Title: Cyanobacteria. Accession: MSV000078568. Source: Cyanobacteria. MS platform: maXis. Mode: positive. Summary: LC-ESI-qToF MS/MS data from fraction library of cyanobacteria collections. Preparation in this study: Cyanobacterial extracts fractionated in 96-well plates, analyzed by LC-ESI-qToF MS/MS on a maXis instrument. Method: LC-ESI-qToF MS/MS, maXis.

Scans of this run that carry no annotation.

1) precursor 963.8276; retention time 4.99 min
209.0459 (16), 235.0596 (19), 247.0618 (13), 249.0765 (40), 250.0472 (10), 261.0744 (9), 267.0890 (19), 289.1094 (15), 311.1309 (15), 313.1479 (11), 329.1387 (100), 335.1531 (15), 336.1529 (9), 347.1509 (68), 348.1529 (18), 365.1583 (13), 366.1686 (11), 459.2043 (13), 499.2278 (11), 539.2661 (14), 540.2744 (10), 718.3496 (9)

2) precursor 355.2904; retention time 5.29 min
100.0745 (6), 116.9893 (11), 144.0139 (7), 162.0990 (6), 163.0601 (6), 175.1508 (8), 177.0604 (7), 177.0869 (7), 187.0363 (19), 220.2705 (7), 255.1364 (10), 261.1803 (10), 268.1480 (7), 288.9198 (8), 325.1787 (100), 326.1822 (19), 327.1771 (13), 329.1445 (6), 336.1573 (7), 337.1301 (12), 353.1694 (8), 353.2558 (7)

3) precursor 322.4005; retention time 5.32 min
98.0956 (100), 149.1004 (33), 179.1432 (40), 183.0294 (38), 196.1208 (36), 199.1342 (48), 206.1090 (36), 229.1194 (33), 241.0749 (37), 243.1418 (62), 247.0290 (36), 250.2534 (36), 257.0959 (33), 257.1980 (33), 269.7741 (34), 270.1469 (36), 279.9932 (34), 292.2979 (86), 292.3388 (33), 293.3043 (47), 304.1101 (33), 320.2623 (38)

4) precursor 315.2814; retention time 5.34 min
125.0930 (7), 145.1080 (7), 151.0732 (7), 161.1288 (10), 172.1093 (6), 173.0794 (6), 194.0528 (6), 204.0713 (7), 205.0505 (10), 209.0484 (7), 213.1954 (6), 247.1325 (6), 257.9905 (6), 267.1070 (8), 273.1751 (7), 273.8927 (7), 275.0930 (6), 275.1974 (9), 289.2282 (7), 298.2434 (7), 313.1745 (100), 313.2385 (10)

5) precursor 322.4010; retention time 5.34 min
67.0694 (12), 93.0662 (12), 96.1012 (12), 98.0968 (35), 107.0865 (14), 150.0987 (11), 174.1388 (16), 184.9004 (15), 195.1384 (14), 204.1168 (11), 216.9870 (11), 237.0348 (12), 243.1283 (11), 253.2144 (14), 258.1983 (14), 277.2171 (12), 292.1180 (11), 292.2972 (100), 293.3049 (21), 305.2430 (12), 305.2917 (11), 320.2891 (17)

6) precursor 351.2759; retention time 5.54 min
111.1193 (53), 133.0991 (50), 135.1112 (50), 149.1005 (70), 155.0447 (64), 166.0612 (50), 192.9315 (59), 213.1662 (60), 249.1357 (50), 279.1563 (85), 291.8661 (59), 295.1087 (70), 302.2821 (52), 303.2848 (52), 306.1964 (63), 307.1444 (57), 308.9329 (51), 311.8854 (55), 320.2907 (53), 332.2494 (51), 334.2368 (58), 349.2574 (100)

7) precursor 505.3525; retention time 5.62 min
172.0884 (55), 226.9496 (40), 239.2676 (56), 290.1144 (45), 292.1247 (46), 297.1295 (51), 302.1136 (100), 303.1325 (47), 307.0678 (40), 325.0981 (47), 332.1951 (40), 336.0003 (57), 372.4431 (44), 380.1958 (49), 380.2269 (48), 385.1951 (46), 396.6698 (40), 401.1179 (42), 422.0236 (46), 440.2181 (43), 480.8309 (46), 502.2681 (57)

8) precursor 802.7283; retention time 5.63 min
151.0699 (3), 264.1595 (4), 286.1398 (22), 287.1438 (7), 484.4250 (2), 489.2353 (100), 489.3021 (3), 490.2368 (35), 491.2435 (6), 492.2405 (3), 515.0229 (2)

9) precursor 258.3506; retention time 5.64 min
97.1007 (35), 114.0909 (32), 143.0327 (34), 170.9492 (36), 185.1304 (32), 193.0266 (32), 198.9179 (34), 205.0561 (34), 207.1741 (34), 211.0687 (32), 211.2092 (36), 220.0644 (37), 229.1526 (32), 230.1389 (37), 230.9246 (44), 234.0625 (38), 234.9311 (53), 235.0318 (35), 241.0689 (36), 251.1076 (42), 255.0990 (36), 256.2577 (100)

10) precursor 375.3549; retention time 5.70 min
131.0839 (65), 142.0909 (70), 191.0452 (82), 201.0742 (70), 219.0647 (82), 237.1205 (82), 241.0411 (98), 243.1034 (68), 248.1535 (87), 271.0966 (95), 273.0500 (82), 279.2051 (77), 289.1388 (100), 295.8957 (68), 296.1046 (88), 298.9092 (67), 302.1560 (75), 308.1603 (68), 315.2972 (68), 336.0076 (72), 360.1852 (87), 373.2040 (75)

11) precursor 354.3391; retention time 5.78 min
131.0820 (13), 190.0929 (14), 191.0870 (12), 195.1111 (13), 199.0226 (13), 203.1374 (13), 207.0165 (15), 225.1786 (14), 238.0814 (14), 241.0726 (16), 257.0840 (13), 261.1238 (21), 271.1277 (80), 273.1787 (14), 279.0965 (16), 279.1911 (100), 293.0890 (14), 311.1624 (13), 336.2603 (14), 337.0454 (16), 339.1924 (13), 352.2239 (20)

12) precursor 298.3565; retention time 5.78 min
105.0730 (16), 117.0714 (9), 119.0885 (21), 120.0908 (9), 141.1298 (9), 142.1554 (10), 156.1723 (9), 159.1136 (12), 163.0719 (10), 168.8975 (10), 169.0916 (13), 169.1589 (10), 171.1137 (10), 172.1358 (11), 179.1439 (9), 225.0652 (10), 243.1351 (10), 256.2677 (10), 263.1217 (10), 266.2441 (100), 267.2505 (15), 280.2374 (14)

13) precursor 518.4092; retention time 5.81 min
76.9263 (6), 129.0685 (6), 147.1134 (14), 184.0546 (6), 195.1721 (6), 251.9433 (6), 253.1071 (6), 259.1175 (6), 263.1245 (11), 268.1081 (6), 314.1115 (100), 315.1154 (20), 316.1083 (38), 316.3413 (6), 331.1772 (6), 380.1995 (9), 384.2043 (6), 388.2095 (7), 434.2082 (7), 436.2230 (9), 504.8487 (6), 511.2413 (6)

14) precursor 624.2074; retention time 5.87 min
139.0875 (11), 161.9964 (13), 201.0836 (13), 236.0214 (19), 240.0482 (12), 276.0490 (12), 371.1607 (17), 418.0362 (15), 478.1328 (26), 496.0919 (12), 514.1040 (14), 550.0835 (90), 551.0821 (24), 552.0773 (48), 553.0782 (30), 554.0707 (32), 586.0505 (19), 587.0628 (18), 588.0591 (49), 589.0629 (14), 590.0468 (34), 622.0353 (100)

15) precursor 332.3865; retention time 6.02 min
106.0644 (12), 119.0764 (8), 120.0789 (15), 133.1062 (9), 151.0342 (8), 171.9763 (9), 181.0427 (10), 191.0152 (9), 203.1684 (8), 205.1551 (8), 215.1441 (9), 217.1221 (8), 232.2030 (10), 234.1607 (8), 272.2353 (8), 280.2603 (15), 295.1517 (10), 303.0497 (8), 304.2392 (10), 313.1737 (8), 314.2811 (100), 315.2835 (23)

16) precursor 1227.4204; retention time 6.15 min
550.0794 (2), 552.0765 (4), 554.0679 (3), 586.0518 (3), 587.0591 (3), 588.0515 (12), 589.0527 (8), 590.0479 (14), 591.0539 (4), 592.0479 (5), 622.0334 (34), 623.0404 (12), 624.0295 (100), 625.0311 (22), 626.0248 (69), 627.0302 (21), 628.0223 (32), 629.0338 (6), 630.0283 (6), 1224.0679 (2), 1225.0841 (4)

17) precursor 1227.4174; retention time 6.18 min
537.0981 (5), 550.0769 (6), 552.0753 (6), 554.0645 (8), 571.8591 (5), 586.0608 (6), 587.0607 (7), 588.0490 (29), 589.0526 (6), 590.0519 (16), 592.0226 (5), 622.0338 (42), 623.0357 (12), 624.0314 (100), 625.0303 (24), 626.0254 (88), 627.0265 (23), 628.0253 (52), 629.0276 (12), 630.0179 (7), 630.0843 (8), 661.5933 (5)

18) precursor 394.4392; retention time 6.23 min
98.0337 (24), 109.0627 (36), 113.0180 (61), 149.1349 (27), 180.0561 (22), 183.0955 (37), 225.1458 (58), 235.1087 (24), 239.0835 (22), 255.1539 (27), 259.0022 (22), 270.1806 (22), 271.1498 (26), 295.1942 (56), 305.1359 (23), 319.2295 (23), 323.1925 (32), 335.2209 (24), 344.1786 (22), 379.2773 (100), 388.6607 (23), 392.3138 (65)

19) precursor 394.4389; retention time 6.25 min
121.0982 (36), 143.0869 (27), 145.0985 (27), 150.0378 (34), 183.0298 (27), 213.1636 (33), 215.8775 (28), 226.1489 (39), 239.1848 (27), 247.0232 (30), 255.1481 (100), 257.0677 (27), 280.2270 (33), 283.7496 (34), 295.1865 (51), 300.7430 (31), 321.2556 (29), 327.2011 (28), 345.1130 (27), 379.2731 (35), 392.2627 (32), 392.3128 (44)

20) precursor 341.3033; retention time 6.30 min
130.0832 (29), 152.1465 (28), 171.1150 (41), 183.1109 (39), 187.1044 (26), 200.1074 (25), 211.1133 (26), 220.0941 (27), 226.0780 (55), 231.1728 (36), 238.1361 (26), 241.1555 (31), 265.1557 (27), 271.1328 (28), 275.1953 (40), 295.2183 (25), 303.1741 (29), 305.2491 (45), 313.1629 (36), 326.2111 (28), 338.2332 (27), 339.1907 (100)

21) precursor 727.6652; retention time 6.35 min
113.0581 (78), 137.0058 (76), 165.1216 (81), 197.0282 (87), 225.1634 (74), 235.1298 (91), 245.0721 (78), 245.1126 (85), 267.1659 (81), 297.2294 (76), 327.1652 (83), 376.2250 (89), 403.2418 (78), 409.1705 (81), 446.2441 (78), 512.1549 (78), 554.0615 (85), 561.8043 (81), 567.7783 (83), 641.3536 (78), 657.3513 (93), 671.7892 (100)

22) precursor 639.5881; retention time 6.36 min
109.0979 (70), 181.1150 (77), 199.0986 (73), 210.1292 (70), 234.0233 (70), 255.0708 (63), 272.1960 (64), 276.9085 (61), 279.6975 (80), 283.2281 (63), 298.2425 (87), 298.2665 (100), 317.1274 (94), 363.1418 (70), 365.1526 (73), 365.2575 (64), 386.2353 (60), 448.2012 (67), 524.3292 (64), 526.9575 (61), 543.3109 (64), 636.8170 (63)

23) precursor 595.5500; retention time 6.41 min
119.0789 (60), 153.0198 (58), 169.1021 (58), 170.0896 (64), 183.0948 (70), 215.1826 (68), 232.0853 (71), 253.1519 (80), 273.1661 (74), 287.2849 (62), 297.2455 (100), 298.2500 (63), 303.1820 (59), 330.2077 (59), 345.1709 (60), 361.1239 (62), 402.9390 (60), 440.6874 (64), 538.8445 (63), 571.3276 (59), 593.3577 (60), 593.4352 (68)

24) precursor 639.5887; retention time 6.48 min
189.0945 (71), 199.0896 (97), 218.0762 (68), 244.1198 (67), 244.9349 (74), 255.1342 (63), 301.1158 (66), 335.1183 (85), 359.9552 (60), 364.9417 (79), 382.1701 (62), 385.2305 (66), 409.1542 (60), 448.9218 (81), 451.2104 (63), 467.7285 (73), 525.5556 (64), 554.3049 (100), 572.0971 (66), 597.4112 (62), 629.8694 (67), 636.6660 (71)

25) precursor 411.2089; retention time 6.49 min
117.0738 (64), 121.0676 (61), 147.0783 (62), 157.0937 (58), 164.1051 (58), 167.0375 (67), 183.0555 (82), 241.8794 (64), 255.0580 (58), 276.9415 (74), 289.1797 (72), 295.1706 (59), 301.1364 (92), 335.1310 (91), 336.8841 (62), 345.3422 (66), 373.2505 (82), 378.2157 (63), 379.2211 (67), 380.2238 (100), 408.2047 (75), 411.2034 (70)

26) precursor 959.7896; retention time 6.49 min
133.1016 (4), 245.1405 (4), 254.1211 (5), 266.1721 (9), 288.1527 (21), 303.2505 (4), 347.2719 (4), 381.1708 (4), 408.0680 (4), 416.3395 (5), 422.1711 (4), 491.2497 (100), 492.2489 (31), 493.2574 (6), 494.2565 (4), 521.2981 (5), 675.3324 (4), 678.3154 (5), 715.3674 (4), 820.7350 (4), 851.9185 (4), 869.7345 (4)

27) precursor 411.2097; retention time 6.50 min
125.0595 (48), 131.0849 (58), 155.0922 (64), 183.0536 (53), 200.0794 (91), 202.0863 (48), 203.0437 (48), 232.1002 (60), 238.9881 (52), 283.2171 (48), 288.1149 (57), 295.8416 (57), 299.1990 (49), 301.1364 (80), 311.2714 (47), 335.1241 (48), 337.2438 (61), 346.3271 (49), 348.9433 (53), 371.1627 (73), 378.2208 (100), 395.9139 (54)

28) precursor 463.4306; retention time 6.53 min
105.0758 (62), 114.1018 (70), 116.0597 (65), 177.0217 (58), 178.1223 (69), 228.9966 (71), 239.9491 (58), 252.1645 (69), 265.1886 (65), 267.2084 (84), 289.1903 (73), 302.1325 (62), 302.2446 (100), 355.2024 (71), 360.2126 (60), 362.9185 (58), 376.1598 (65), 399.3072 (64), 431.1544 (64), 443.2351 (60), 446.2770 (79), 461.3223 (64)

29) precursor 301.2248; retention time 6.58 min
67.0320 (50), 101.9293 (45), 117.0675 (100), 130.0734 (42), 133.1018 (51), 137.1364 (50), 146.1483 (47), 159.1160 (79), 175.1097 (42), 187.1511 (42), 201.1650 (55), 205.1136 (45), 219.9056 (42), 220.1063 (55), 227.1001 (41), 239.1319 (71), 247.1706 (43), 257.1382 (43), 261.0819 (42), 265.1951 (48), 286.1724 (61), 286.2434 (77)

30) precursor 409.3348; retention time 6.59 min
167.0969 (30), 176.9370 (23), 182.0809 (28), 184.9197 (23), 195.0276 (25), 198.0858 (25), 203.0324 (26), 203.0863 (30), 208.0314 (27), 211.1404 (27), 241.1931 (23), 254.1786 (30), 265.1886 (39), 279.1023 (26), 282.1497 (41), 298.2428 (40), 334.8747 (30), 337.2000 (100), 378.2167 (46), 382.2329 (24), 391.3098 (31), 407.1162 (23)

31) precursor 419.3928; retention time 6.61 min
119.0810 (60), 139.0356 (64), 148.0723 (55), 162.0620 (66), 164.9633 (64), 165.0221 (59), 165.0451 (57), 197.1291 (53), 232.1216 (67), 233.1123 (100), 235.1089 (60), 276.1791 (57), 290.1627 (54), 293.1402 (53), 293.1777 (58), 340.1879 (51), 356.2236 (51), 363.6850 (57), 378.0771 (49), 395.8508 (55), 405.2633 (69), 417.2393 (75)

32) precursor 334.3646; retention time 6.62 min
106.1148 (20), 121.0612 (20), 121.1007 (17), 137.9722 (22), 149.0947 (24), 207.0939 (17), 208.0746 (16), 217.1225 (18), 235.1303 (100), 236.9680 (19), 258.2790 (16), 273.1462 (20), 286.2495 (48), 287.2549 (28), 293.2151 (17), 295.2122 (19), 301.2097 (22), 309.9668 (21), 314.2828 (27), 319.1265 (20), 332.2588 (42), 332.2988 (19)

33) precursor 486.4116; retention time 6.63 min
133.0827 (90), 359.2057 (100), 466.2869 (75)

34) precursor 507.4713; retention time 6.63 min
72.9314 (31), 117.0631 (30), 154.1196 (29), 157.0764 (25), 157.1063 (31), 171.0614 (65), 179.0771 (34), 181.0213 (34), 226.9470 (25), 232.0910 (41), 306.1518 (25), 324.2236 (26), 381.2489 (26), 422.2316 (29), 428.7812 (26), 438.1125 (33), 491.0807 (31), 504.2788 (100), 505.2090 (26), 505.2844 (87), 505.3585 (32), 505.6986 (35)

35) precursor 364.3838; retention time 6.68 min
94.0286 (20), 109.9205 (23), 136.0671 (31), 136.0870 (22), 150.0853 (22), 151.0923 (21), 164.0996 (34), 192.1313 (47), 193.1422 (78), 194.1460 (44), 208.1307 (85), 209.1383 (21), 220.1306 (21), 222.1423 (57), 239.0552 (20), 239.1288 (52), 256.8695 (20), 257.1375 (28), 262.1763 (54), 346.2700 (100), 347.2701 (29), 362.2449 (22)

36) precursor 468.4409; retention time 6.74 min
110.0564 (47), 113.8850 (61), 137.1084 (53), 162.0618 (50), 175.1096 (48), 231.0280 (48), 249.1237 (46), 262.1099 (56), 266.1706 (100), 268.1461 (64), 322.1448 (55), 342.6662 (52), 353.1421 (49), 362.2437 (53), 369.9590 (47), 383.0698 (48), 387.2367 (46), 448.2964 (67), 452.3162 (46), 466.2554 (69), 466.2921 (55), 466.3166 (77)

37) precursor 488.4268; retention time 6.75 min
109.9686 (4), 112.1035 (4), 175.1542 (4), 219.1209 (4), 237.0655 (4), 246.7667 (4), 281.1306 (4), 289.1481 (8), 290.1511 (7), 311.1306 (4), 322.1509 (7), 322.8414 (4), 340.2092 (4), 348.0400 (4), 382.2090 (4), 403.7134 (4), 454.1534 (4), 458.7458 (4), 468.2452 (4), 470.2874 (8), 485.3298 (4), 486.2722 (100)

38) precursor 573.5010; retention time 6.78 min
180.0960 (18), 189.0865 (20), 234.1448 (45), 235.1269 (23), 264.1232 (21), 289.1461 (34), 290.1488 (19), 291.1557 (100), 292.1562 (56), 305.1704 (58), 306.1873 (23), 307.1747 (20), 308.0002 (18), 316.2633 (19), 336.1907 (23), 355.2134 (23), 360.2199 (19), 364.2837 (36), 383.1282 (20), 384.8911 (20), 420.0844 (19), 542.6434 (23)

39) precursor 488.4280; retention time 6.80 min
99.0285 (5), 124.9882 (5), 133.0695 (4), 163.8046 (4), 179.1091 (4), 202.0325 (5), 210.0571 (4), 234.1056 (5), 242.1171 (6), 266.2884 (4), 289.1424 (10), 291.1446 (4), 309.1413 (4), 357.3096 (5), 385.6529 (4), 414.7778 (5), 424.2105 (4), 444.1088 (5), 451.4899 (4), 470.2750 (5), 486.2724 (100), 486.8214 (4)

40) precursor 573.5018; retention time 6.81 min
111.0081 (15), 123.0091 (17), 153.0491 (15), 183.0732 (19), 188.0315 (15), 206.0096 (17), 234.1421 (31), 235.1274 (18), 264.2235 (16), 291.1591 (88), 292.1534 (29), 305.1685 (100), 309.1680 (19), 309.7036 (21), 328.8523 (15), 359.1894 (15), 434.1888 (20), 442.2047 (15), 489.6571 (20), 541.8508 (16), 563.2207 (15), 571.3430 (20)

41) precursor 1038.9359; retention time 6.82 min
133.0604 (6), 155.9186 (6), 175.0885 (7), 177.1275 (7), 234.1361 (7), 286.1554 (6), 288.1621 (6), 291.1565 (6), 315.1776 (6), 387.2531 (6), 486.2767 (18), 488.2890 (100), 489.2924 (18), 490.2841 (69), 491.2846 (15), 511.2682 (6), 573.3433 (16), 574.3429 (8), 690.3477 (6), 703.2772 (9), 872.4021 (6), 989.3416 (7)

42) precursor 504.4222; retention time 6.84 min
86.9474 (7), 128.0394 (8), 132.0498 (7), 179.0850 (7), 185.1361 (8), 238.8648 (7), 239.0986 (7), 284.1086 (8), 298.1143 (46), 299.1201 (7), 300.1127 (23), 318.1880 (7), 322.1803 (8), 361.7437 (7), 381.9174 (8), 424.5014 (8), 470.3150 (7), 474.2639 (7), 476.2729 (9), 488.2745 (12), 501.8521 (7), 502.2673 (100)

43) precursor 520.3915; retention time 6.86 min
132.0453 (27), 140.1384 (24), 140.9099 (22), 163.1074 (30), 172.1044 (24), 177.0879 (22), 180.0880 (30), 198.9972 (24), 275.9921 (26), 314.0856 (33), 317.0993 (22), 322.1583 (26), 349.2631 (22), 364.8015 (24), 367.1812 (23), 394.7425 (24), 433.2314 (22), 436.2525 (30), 459.2708 (23), 517.3694 (100), 518.2339 (58), 518.3748 (70)

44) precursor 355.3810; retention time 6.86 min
105.0635 (43), 107.0826 (42), 111.0735 (41), 126.0854 (41), 133.1040 (50), 145.0627 (47), 147.1212 (100), 161.1274 (43), 165.0910 (39), 194.9025 (38), 207.0737 (41), 211.0883 (38), 212.0320 (43), 227.1263 (45), 241.1003 (56), 241.1931 (63), 244.2069 (44), 259.2051 (90), 276.1905 (40), 283.1032 (42), 339.9857 (45), 353.1979 (77)

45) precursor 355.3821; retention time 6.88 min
86.0664 (65), 104.0562 (57), 107.0126 (52), 117.0718 (52), 123.8317 (61), 131.0873 (48), 137.0433 (47), 151.0539 (51), 151.0710 (46), 171.0981 (55), 186.8654 (52), 190.0512 (46), 198.0410 (47), 241.1965 (83), 259.0150 (49), 259.2077 (100), 271.1361 (53), 282.3169 (47), 314.0870 (56), 335.1771 (47), 338.1863 (51), 353.2629 (83)

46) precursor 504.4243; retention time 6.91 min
93.0779 (10), 97.9163 (11), 156.1374 (10), 239.0034 (12), 268.1148 (14), 273.1887 (10), 298.1152 (85), 299.1220 (27), 300.1147 (39), 322.1698 (15), 331.9999 (13), 348.1675 (26), 349.1670 (10), 353.2132 (11), 412.2888 (10), 426.1024 (11), 475.2906 (11), 486.2733 (100), 487.2741 (26), 488.2683 (19), 502.2696 (99), 502.4768 (13)

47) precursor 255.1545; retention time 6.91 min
105.0676 (5), 107.0805 (7), 135.0560 (6), 139.0683 (5), 147.0133 (7), 149.0814 (6), 166.0590 (7), 184.0299 (19), 189.0728 (5), 198.9214 (5), 202.0184 (6), 209.7573 (6), 213.0355 (100), 214.0390 (29), 215.0277 (6), 224.8978 (6), 225.2233 (5), 226.1382 (7), 227.1252 (5), 239.1357 (5), 246.1452 (6), 253.2528 (5)

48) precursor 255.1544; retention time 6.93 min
79.0723 (6), 100.0728 (7), 118.9612 (6), 125.0859 (6), 139.0000 (5), 172.9485 (6), 182.0964 (6), 184.0323 (9), 185.0402 (10), 185.1196 (6), 201.1222 (5), 205.9835 (6), 213.0339 (100), 214.0407 (6), 215.0267 (6), 216.9255 (6), 221.9196 (7), 222.0768 (6), 228.2287 (6), 239.1799 (10), 243.1935 (6), 245.1175 (6)

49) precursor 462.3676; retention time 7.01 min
121.0984 (61), 138.0914 (55), 148.1207 (64), 159.1186 (56), 171.1007 (55), 191.1778 (96), 213.0303 (60), 229.0148 (70), 261.0824 (60), 283.0398 (59), 302.2434 (67), 304.2571 (55), 313.1636 (60), 324.1558 (61), 334.2087 (57), 397.0952 (60), 408.6922 (62), 419.2409 (56), 430.2860 (100), 445.7992 (62), 448.2865 (80), 459.7106 (66)

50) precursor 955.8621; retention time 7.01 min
488.2885 (100), 489.2920 (35), 490.2853 (46), 491.2897 (12), 492.2912 (3), 493.2755 (3)

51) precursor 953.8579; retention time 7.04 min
350.1632 (3), 374.0697 (4), 391.0728 (3), 394.9276 (4), 478.2812 (3), 482.3247 (4), 486.2727 (10), 487.2707 (4), 488.2885 (100), 489.2888 (25), 490.2872 (33), 490.6566 (4), 491.2840 (12), 493.2701 (4), 509.2757 (3), 543.2686 (5), 633.0349 (3), 636.3242 (4), 674.8045 (4), 682.2701 (4), 762.4402 (3), 951.5244 (4)

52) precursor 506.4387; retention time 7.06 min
135.0787 (6), 153.0876 (6), 187.1010 (7), 237.9830 (6), 283.2071 (7), 299.0786 (7), 311.2568 (20), 364.6989 (7), 371.1659 (7), 379.1340 (8), 389.1129 (6), 416.1857 (9), 448.4839 (6), 475.3052 (7), 485.9955 (6), 486.2668 (10), 487.2687 (12), 488.2747 (14), 490.2903 (7), 503.2722 (9), 504.2824 (100), 504.3677 (7)

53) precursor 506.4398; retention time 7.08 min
111.0797 (6), 185.1335 (6), 213.1667 (6), 254.0706 (6), 279.0823 (6), 285.2269 (6), 289.2105 (7), 298.1122 (10), 300.1121 (7), 311.2557 (13), 312.2619 (8), 441.5186 (7), 450.0870 (6), 452.4038 (6), 486.2669 (10), 487.2708 (13), 488.2987 (12), 489.2887 (8), 502.2588 (8), 503.2722 (17), 503.3682 (6), 504.2772 (100)

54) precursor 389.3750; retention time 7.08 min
91.0555 (7), 99.0523 (7), 135.0491 (9), 152.1051 (7), 161.0575 (7), 231.0643 (7), 234.0935 (7), 235.1147 (7), 258.1531 (11), 265.1464 (10), 299.1542 (10), 311.2523 (100), 311.3064 (8), 312.2582 (21), 313.2549 (7), 319.0871 (7), 349.1701 (8), 359.2159 (6), 365.1474 (7), 374.3206 (7), 380.7711 (7), 387.2471 (11)

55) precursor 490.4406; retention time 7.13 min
55.9467 (3), 90.1007 (3), 134.9911 (4), 163.1148 (3), 217.2305 (3), 229.1257 (3), 233.9044 (4), 244.8445 (3), 255.1342 (3), 258.8897 (4), 288.1584 (3), 311.2559 (9), 340.1320 (3), 389.2921 (3), 392.2265 (5), 407.1317 (3), 447.8092 (3), 454.9256 (4), 487.2745 (6), 487.3544 (5), 488.2893 (100), 488.4682 (4)

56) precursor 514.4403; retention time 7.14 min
119.0938 (8), 135.0813 (6), 180.0958 (7), 246.0950 (7), 268.1645 (7), 269.1799 (14), 288.0571 (7), 291.1528 (7), 298.1117 (7), 305.2640 (7), 329.1515 (7), 350.1596 (6), 366.2697 (6), 430.8438 (8), 432.2158 (100), 433.2170 (20), 434.2126 (24), 475.3045 (8), 495.0222 (7), 511.3171 (10), 511.3666 (7), 512.0284 (8)

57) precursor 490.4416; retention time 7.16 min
74.9111 (4), 137.1294 (5), 138.0537 (4), 159.0755 (4), 177.1140 (5), 205.1560 (4), 209.0254 (4), 237.0746 (4), 240.0225 (5), 289.1761 (7), 311.2551 (8), 320.1255 (4), 341.2634 (4), 344.2185 (4), 354.3694 (4), 390.1130 (4), 434.4867 (5), 453.4662 (5), 472.2900 (5), 487.2710 (9), 488.2859 (100), 488.3431 (5)

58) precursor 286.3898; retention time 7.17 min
107.0697 (100), 127.1445 (32), 129.0411 (32), 144.9762 (44), 158.0680 (32), 163.9750 (38), 173.0375 (32), 201.0867 (40), 209.0772 (39), 220.9275 (34), 224.9007 (43), 229.0142 (34), 229.1528 (47), 238.1852 (33), 241.0504 (32), 243.1216 (33), 246.1479 (43), 247.1044 (34), 247.8934 (44), 268.2924 (34), 284.2894 (32), 284.3163 (37)

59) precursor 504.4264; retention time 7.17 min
113.0601 (59), 223.0567 (53), 251.1757 (64), 261.9987 (52), 296.0841 (53), 298.1161 (91), 300.1189 (59), 311.0005 (55), 311.2528 (60), 349.1620 (68), 365.2076 (50), 390.2152 (52), 398.6742 (53), 417.6886 (61), 423.2675 (55), 455.2056 (52), 456.8504 (63), 472.2242 (65), 488.2823 (64), 501.3130 (52), 502.2652 (100), 502.4313 (64)

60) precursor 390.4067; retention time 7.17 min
132.8743 (10), 196.9302 (10), 207.1764 (9), 234.8855 (9), 246.1885 (9), 250.1768 (12), 260.2010 (11), 261.2065 (26), 261.2712 (9), 262.1761 (100), 262.2047 (13), 263.1780 (21), 278.2043 (13), 289.8873 (9), 293.1901 (14), 302.2062 (25), 311.2538 (37), 312.2546 (22), 340.0695 (10), 353.2837 (11), 372.2873 (29), 388.2670 (13)
